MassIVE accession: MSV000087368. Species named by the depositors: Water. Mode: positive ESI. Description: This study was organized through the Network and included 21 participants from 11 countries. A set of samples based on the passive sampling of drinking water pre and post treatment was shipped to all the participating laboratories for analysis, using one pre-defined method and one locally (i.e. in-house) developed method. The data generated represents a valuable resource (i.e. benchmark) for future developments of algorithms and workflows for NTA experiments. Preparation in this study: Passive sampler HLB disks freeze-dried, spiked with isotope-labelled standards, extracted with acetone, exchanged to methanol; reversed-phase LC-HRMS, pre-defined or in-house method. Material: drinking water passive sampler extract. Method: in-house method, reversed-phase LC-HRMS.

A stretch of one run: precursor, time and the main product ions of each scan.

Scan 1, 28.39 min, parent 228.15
55.0520 70
55.0541 68
77.0368 75
79.0534 67
91.0532 100
93.0683 71
105.0674 85
107.0466 69
119.0817 80
119.0847 92

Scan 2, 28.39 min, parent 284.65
57.0680 94
57.0701 63
60.0783 100
60.0816 95
69.0698 67
105.0674 68
119.0817 75
133.1019 54
157.0983 58
181.0989 73

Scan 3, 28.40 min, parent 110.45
55.9336 16
57.9335 100
58.0639 29
59.0717 11
59.9293 37
62.9286 23
71.9282 31
72.9366 33
89.9381 6
98.9595 8

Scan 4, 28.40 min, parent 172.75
57.0680 59
57.0701 60
62.9275 100
64.9254 58
71.9282 66
72.9354 73
91.0532 92
105.0674 74
107.0466 74
135.0412 69

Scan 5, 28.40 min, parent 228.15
55.0530 66
77.0368 73
79.0521 56
91.0519 68
93.0683 64
105.0659 69
105.0688 100
119.0847 74
131.0866 62
143.0829 58

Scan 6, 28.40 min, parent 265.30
57.0690 100
69.0675 51
81.0682 52
91.0532 58
95.0850 53
105.0674 60
119.0832 59
143.0829 55
256.2954 64
256.3044 65

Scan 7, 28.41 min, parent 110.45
55.9336 15
57.9335 100
58.0639 33
59.0717 11
59.9293 36
62.9275 27
71.9282 40
72.9366 33
81.9364 7
98.9595 7

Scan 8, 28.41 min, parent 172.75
62.9275 95
64.9254 51
71.9270 57
72.9366 54
89.9381 54
91.0532 100
105.0673 78
107.0452 55
107.0481 59
135.0411 62

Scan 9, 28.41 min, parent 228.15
55.0520 71
77.0368 78
79.0521 73
91.0519 100
93.0670 61
93.0697 69
105.0673 84
107.0815 57
119.0847 82
143.0829 56

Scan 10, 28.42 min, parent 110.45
55.9336 15
57.9335 100
58.0650 30
59.0728 12
59.9293 36
62.9275 25
71.9282 33
72.9354 35
89.9381 7
98.9595 6

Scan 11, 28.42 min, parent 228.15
55.0520 78
55.0541 72
77.0368 70
79.0521 69
91.0519 75
93.0697 69
105.0688 100
107.0844 66
119.0847 97
145.0984 80

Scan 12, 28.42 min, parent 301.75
105.0688 57
109.0971 44
119.0817 48
171.1139 45
224.1407 42
296.2946 53
298.3425 71
298.3474 100
298.3546 49
299.1943 42

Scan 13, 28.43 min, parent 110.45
55.9336 15
57.9335 100
58.0639 27
59.0717 12
59.9294 39
62.9275 28
71.9282 38
72.9354 30
89.9394 8
98.9595 9

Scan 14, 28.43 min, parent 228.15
55.0541 74
77.0368 69
91.0519 77
93.0684 69
95.0836 59
105.0674 93
119.0817 75
119.0848 100
143.0813 65
145.1001 67

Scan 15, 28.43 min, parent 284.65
57.0691 68
60.0783 100
95.0809 43
107.0873 43
117.0681 45
119.0848 56
133.1003 51
143.0813 48
145.1001 65
282.2156 44

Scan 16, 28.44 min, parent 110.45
55.9336 16
57.9346 100
58.0650 31
59.0728 12
59.9294 38
62.9275 23
71.9282 35
72.9354 30
98.9581 7
98.9609 9

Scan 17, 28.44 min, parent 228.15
55.0530 76
57.0701 100
77.0368 85
77.0392 66
91.0533 83
93.0684 99
95.0836 62
105.0674 92
105.0703 90
119.0817 81

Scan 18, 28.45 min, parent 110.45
55.9336 13
57.9334 100
58.0639 36
59.0716 11
59.9293 36
62.9286 23
71.9281 30
72.9353 28
81.9363 6
98.9594 8

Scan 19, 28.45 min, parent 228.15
55.0530 100
77.0355 89
91.0519 91
93.0696 92
105.0659 74
105.0702 94
119.0816 68
119.0847 96
143.0828 59
145.0983 63

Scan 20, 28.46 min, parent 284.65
57.0680 56
57.0701 53
60.0794 100
60.0827 59
67.0534 43
95.0849 45
105.0673 47
105.0716 50
109.0971 41
134.0965 57

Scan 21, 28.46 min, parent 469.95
226.1565 42
226.1629 33
241.1811 100
241.1854 52
274.2420 32
439.2596 27
451.3106 30
452.3103 26
452.3192 41
460.3565 33

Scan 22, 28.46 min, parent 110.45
55.9336 17
57.9345 100
58.0639 26
59.0716 10
59.9293 35
62.9286 24
71.9281 35
72.9365 27
89.9380 7
98.9594 8

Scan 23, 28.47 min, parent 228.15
55.0540 72
57.0690 64
77.0379 89
91.0505 67
91.0532 71
93.0683 88
95.0835 62
105.0687 100
119.0831 81
143.0828 60

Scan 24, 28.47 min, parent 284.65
55.0519 66
57.0690 79
60.0783 100
67.0545 69
95.0835 54
109.1000 74
119.0831 69
121.0985 54
145.0983 73
282.2154 80

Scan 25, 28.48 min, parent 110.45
55.9336 13
57.9334 100
58.0639 30
59.0717 11
59.9293 33
62.9286 22
71.9281 30
72.9366 27
89.9394 7
98.9608 7

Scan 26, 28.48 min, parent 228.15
55.0530 75
67.0523 50
77.0367 88
79.0521 51
91.0532 64
93.0683 64
105.0673 100
107.0844 46
119.0832 65
145.0984 48

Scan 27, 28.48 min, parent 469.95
226.1566 40
240.1684 32
240.1749 39
241.1702 39
241.1768 77
241.1811 100
243.1758 37
274.2444 39
452.3134 34
454.3130 35

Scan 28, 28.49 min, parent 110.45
55.9336 14
57.9334 100
58.0639 27
59.0717 11
59.9293 41
62.9275 21
71.9281 32
72.9366 28
81.9363 6
98.9594 8

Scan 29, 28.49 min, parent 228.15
55.0530 87
57.0680 74
77.0367 92
81.0682 72
93.0683 82
95.0836 77
105.0673 100
119.0832 79
143.0845 67
145.0967 71

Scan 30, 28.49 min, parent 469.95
226.1566 35
241.1768 100
241.1811 78
243.1780 44
274.2467 33
452.3134 57
452.3193 39
452.3283 41
453.3201 33
454.3160 42

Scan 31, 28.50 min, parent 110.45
55.9337 12
57.9335 100
58.0640 26
59.0718 11
59.9294 36
62.9276 24
71.9283 33
72.9355 26
81.9365 7
98.9610 8

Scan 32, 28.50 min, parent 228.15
55.0521 76
67.0524 63
77.0369 83
81.0683 60
91.0520 83
93.0685 93
105.0661 100
105.0704 60
119.0834 91
119.0864 67

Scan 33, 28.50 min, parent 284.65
57.0681 45
57.0702 51
60.0795 100
81.0708 56
105.0661 44
113.0566 76
113.0596 73
119.0834 66
133.0632 54
135.0805 46

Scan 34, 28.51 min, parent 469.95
226.1570 40
226.1633 42
241.1815 100
241.1903 42
274.2426 49
441.2606 42
452.3112 50
452.3201 49
454.3078 43
454.3138 45

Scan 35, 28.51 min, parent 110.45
55.9326 14
57.9335 100
58.0640 32
59.0718 12
59.9294 33
62.9276 22
71.9283 31
72.9367 29
89.9395 7
98.9596 6

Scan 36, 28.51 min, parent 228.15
55.0541 100
67.0524 62
77.0381 89
79.0547 62
91.0507 67
91.0534 64
93.0685 75
105.0675 67
105.0704 67
119.0849 78

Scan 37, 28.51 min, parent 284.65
57.0670 59
60.0784 96
60.0817 63
105.0661 57
107.0845 53
109.0958 49
113.0536 59
113.0581 100
159.1126 50
173.1310 49

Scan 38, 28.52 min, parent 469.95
226.1633 64
240.1753 29
241.1794 100
243.1762 42
274.2449 52
445.2656 32
452.3171 55
453.3179 25
454.3168 39
455.2899 27

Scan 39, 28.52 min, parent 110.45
55.9336 15
57.9335 100
58.0640 26
59.0717 10
59.9294 41
62.9287 21
71.9282 31
72.9355 24
89.9382 7
98.9582 7

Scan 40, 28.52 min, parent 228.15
55.0520 91
55.0541 78
57.0691 72
77.0368 99
91.0533 100
93.0685 78
105.0675 100
119.0833 84
131.0835 71
133.0988 84

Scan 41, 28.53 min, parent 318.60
105.0675 45
107.0874 38
131.0819 39
157.1037 46
171.1160 50
186.2188 48
199.1449 40
312.3596 89
312.3696 100
313.3579 38

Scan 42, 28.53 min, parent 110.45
55.9336 14
57.9335 100
58.0640 27
59.0717 12
59.9294 37
62.9276 23
71.9282 29
72.9367 27
89.9382 7
98.9610 6

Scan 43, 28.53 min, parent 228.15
55.0531 77
77.0381 100
91.0520 97
91.0547 71
93.0671 76
105.0660 84
105.0689 83
107.0482 90
119.0833 86
145.0986 67

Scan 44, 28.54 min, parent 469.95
226.1590 51
241.1793 91
241.1858 100
243.1805 46
274.2425 51
451.2010 72
451.2100 57
452.3170 47
452.3230 45
452.3319 50

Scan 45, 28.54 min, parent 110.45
55.9336 15
57.9335 100
58.0639 32
59.0717 12
59.9294 40
62.9286 25
71.9282 31
72.9366 30
77.0380 8
98.9595 8

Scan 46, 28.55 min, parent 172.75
62.9286 94
64.9266 71
65.0375 67
71.9282 79
89.9381 67
91.0519 100
105.0688 65
107.0467 79
135.0412 57
135.0445 57

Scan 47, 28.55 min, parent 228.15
55.0541 84
77.0368 100
91.0519 99
93.0684 69
105.0674 90
107.0481 71
119.0833 79
119.0863 70
131.0818 68
145.0985 86

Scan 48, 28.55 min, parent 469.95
226.1568 60
241.1748 89
241.1813 100
446.3115 63
446.3204 65
451.1977 74
451.2037 63
451.2097 91
451.2156 58
452.3227 54

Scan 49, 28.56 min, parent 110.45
55.9326 13
57.9335 100
58.0639 23
59.0706 9
59.0728 9
59.9294 36
62.9275 21
71.9282 29
72.9366 27
98.9595 7

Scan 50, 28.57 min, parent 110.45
55.9325 12
57.9335 100
58.0639 24
59.0717 9
59.9293 36
62.9286 19
71.9281 27
72.9366 26
81.9364 7
98.9595 6

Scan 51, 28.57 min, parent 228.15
55.0530 69
77.0367 87
91.0505 86
91.0532 100
93.0683 69
93.0710 60
105.0673 75
107.0466 61
119.0832 97
131.0833 60

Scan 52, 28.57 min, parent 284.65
57.0680 52
60.0783 63
60.0805 73
69.0313 58
113.0579 100
113.0624 53
131.0833 52
133.0986 55
135.0754 51
135.0803 52

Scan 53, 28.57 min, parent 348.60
57.0680 18
69.0686 33
165.0388 25
165.0460 100
310.3477 19
324.3269 25
327.0835 26
335.1688 29
335.1765 49
335.1842 33

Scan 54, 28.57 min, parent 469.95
226.1608 58
241.1833 52
392.3330 66
392.3386 84
446.3201 100
451.1974 80
451.2093 77
451.2153 61
453.2604 53
460.3627 52

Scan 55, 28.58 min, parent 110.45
55.9336 13
57.9345 100
58.0639 27
59.0717 11
59.9293 33
62.9275 24
71.9281 27
72.9366 21
81.9364 8
98.9595 8

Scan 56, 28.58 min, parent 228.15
55.0530 63
77.0367 68
91.0532 100
93.0670 62
93.0697 66
105.0673 78
107.0480 56
119.0816 71
119.0847 55
143.0862 55

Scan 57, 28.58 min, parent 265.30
57.0690 100
105.0659 48
105.0702 50
107.0815 53
119.0832 53
133.1002 49
145.1001 69
155.0812 44
157.0982 60
256.2954 59

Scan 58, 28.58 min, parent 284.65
57.0690 58
60.0805 92
69.0325 59
107.0858 60
113.0564 100
113.0609 92
119.0847 67
124.0376 63
201.0511 57
282.2178 64

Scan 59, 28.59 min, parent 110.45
55.9336 14
57.9335 100
58.0639 28
59.0717 12
59.9293 38
62.9275 22
71.9281 32
72.9354 31
89.9381 7
98.9595 7

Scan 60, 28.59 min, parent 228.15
55.0520 73
55.0540 65
77.0355 69
77.0380 60
91.0532 100
93.0683 71
105.0673 95
105.0702 78
119.0832 60
119.0863 64
